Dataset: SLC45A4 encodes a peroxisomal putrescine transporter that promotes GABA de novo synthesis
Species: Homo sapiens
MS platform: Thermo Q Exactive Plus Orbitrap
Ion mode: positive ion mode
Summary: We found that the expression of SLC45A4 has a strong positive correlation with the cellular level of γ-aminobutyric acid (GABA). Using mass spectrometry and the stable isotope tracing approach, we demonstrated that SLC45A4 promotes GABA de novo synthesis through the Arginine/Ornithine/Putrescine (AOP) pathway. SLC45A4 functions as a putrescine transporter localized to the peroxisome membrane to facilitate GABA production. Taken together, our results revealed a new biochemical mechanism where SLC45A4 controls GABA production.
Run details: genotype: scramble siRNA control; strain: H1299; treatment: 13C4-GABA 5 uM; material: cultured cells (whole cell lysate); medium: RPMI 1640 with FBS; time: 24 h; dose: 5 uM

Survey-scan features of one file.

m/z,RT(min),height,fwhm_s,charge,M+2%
142.134,8.77,3.4e4,87,-,-
361.183,8.77,1.2e5,16,-,-
252.032,8.77,1.1e5,9,-,-
325.001,8.77,6.1e4,8,-,-
249.015,8.77,5.3e4,11,-,-
508.108,8.77,5.2e4,3,-,-
392.988,8.77,3.6e4,6,-,-
157.170,8.78,5.7e4,26,-,-
309.036,8.78,5.2e4,9,-,-
530.091,8.78,3.8e4,2,-,-
343.996,8.78,3.4e4,6,-,-
377.023,8.78,1.0e5,6,-,-
245.042,8.78,4.3e4,38,-,-
434.015,8.78,3.6e4,4,-,-
283.984,8.78,3.4e4,7,-,-
339.077,8.79,8.4e4,5,-,-
546.057,8.79,6.7e4,4,-,-
211.056,8.79,6.7e4,9,-,-
252.082,8.79,3.9e4,6,-,-
671.116,8.79,3.5e4,2,-,-
693.104,8.79,3.3e4,3,-,-
230.050,8.79,2.3e5,8,1,19
524.078,8.79,1.6e5,4,-,-
665.112,8.79,9.6e4,4,-,-
540.042,8.79,7.8e4,3,-,-
228.037,8.79,6.9e4,8,-,-
198.037,8.79,5.3e4,4,-,-
649.134,8.79,4.9e4,4,-,-
263.087,8.79,4.5e4,5,-,-
519.063,8.79,4.4e4,4,-,-
139.134,8.79,3.5e4,7,-,-
257.099,8.79,3.5e4,13,-,-
731.055,8.79,3.3e4,2,-,-
317.082,8.80,3.0e5,5,1,15
155.042,8.80,2.3e5,6,-,-
268.060,8.80,1.7e5,8,-,-
186.007,8.80,7.6e4,7,-,-
195.624,8.80,6.1e4,14,-,-
709.076,8.80,6.1e4,3,-,-
207.998,8.80,5.5e4,7,-,-
